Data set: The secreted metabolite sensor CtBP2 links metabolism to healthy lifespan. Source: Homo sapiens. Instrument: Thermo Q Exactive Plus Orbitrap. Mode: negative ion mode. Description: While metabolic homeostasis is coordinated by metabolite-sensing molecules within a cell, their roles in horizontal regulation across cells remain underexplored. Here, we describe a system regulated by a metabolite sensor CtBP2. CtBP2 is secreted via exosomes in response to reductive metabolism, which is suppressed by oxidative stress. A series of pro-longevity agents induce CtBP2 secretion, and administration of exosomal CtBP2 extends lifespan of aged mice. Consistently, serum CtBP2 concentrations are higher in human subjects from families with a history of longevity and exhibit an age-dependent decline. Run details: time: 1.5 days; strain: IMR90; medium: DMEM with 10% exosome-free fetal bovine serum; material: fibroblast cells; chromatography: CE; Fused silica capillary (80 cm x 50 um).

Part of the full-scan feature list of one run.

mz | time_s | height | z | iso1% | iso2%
526.086 | 400 | 5.4e3 | - | - | -
750.589 | 400 | 5.3e3 | - | - | -
245.043 | 400 | 1.4e5 | 1 | 7 | -
278.046 | 400 | 3.0e4 | 1 | 7 | 11
252.087 | 400 | 1.7e4 | 1 | 17 | -
241.119 | 400 | 7.9e3 | 1 | 22 | -
701.599 | 400 | 7.5e3 | - | - | -
428.109 | 400 | 7.2e3 | - | - | -
793.132 | 400 | 5.8e3 | - | - | -
657.065 | 400 | 5.5e3 | - | - | -
80.963 | 400 | 5.2e3 | - | - | -
461.112 | 401 | 5.3e4 | 1 | 13 | 4
644.178 | 401 | 3.1e4 | 1 | 16 | -
95.962 | 401 | 1.3e4 | - | - | -
376.023 | 401 | 9.3e3 | - | - | -
786.689 | 401 | 6.2e3 | - | - | -
652.611 | 401 | 6.2e3 | - | - | -
425.145 | 401 | 2.8e5 | 1 | 15 | 2
168.043 | 401 | 2.3e5 | 1 | 5 | 1
463.101 | 401 | 2.2e5 | 1 | 11 | 3
244.059 | 401 | 1.8e5 | 1 | 8 | 1
646.167 | 401 | 1.2e5 | 1 | 16 | 4
561.078 | 401 | 9.7e4 | 1 | 11 | 4
182.059 | 401 | 9.3e4 | 1 | 7 | -
608.211 | 401 | 7.4e4 | 1 | 18 | -
427.125 | 401 | 7.3e4 | 1 | 15 | 3
744.143 | 401 | 6.7e4 | 1 | 16 | 5
258.074 | 401 | 5.5e4 | 1 | 8 | -
548.190 | 401 | 4.9e4 | 1 | 16 | -
829.233 | 401 | 4.4e4 | 1 | 24 | 5
559.089 | 401 | 4.1e4 | 1 | 13 | -
927.210 | 401 | 3.5e4 | 1 | 22 | 8
122.985 | 401 | 3.4e4 | - | - | -
842.122 | 401 | 3.1e4 | 1 | 17 | -
610.191 | 401 | 3.1e4 | 1 | 15 | -
742.154 | 401 | 3.0e4 | 1 | 20 | -
521.133 | 401 | 2.3e4 | 1 | 15 | -
925.221 | 401 | 2.0e4 | 1 | 26 | -
1012.300 | 401 | 1.7e4 | 1 | 25 | -
152.012 | 401 | 1.6e4 | - | - | -
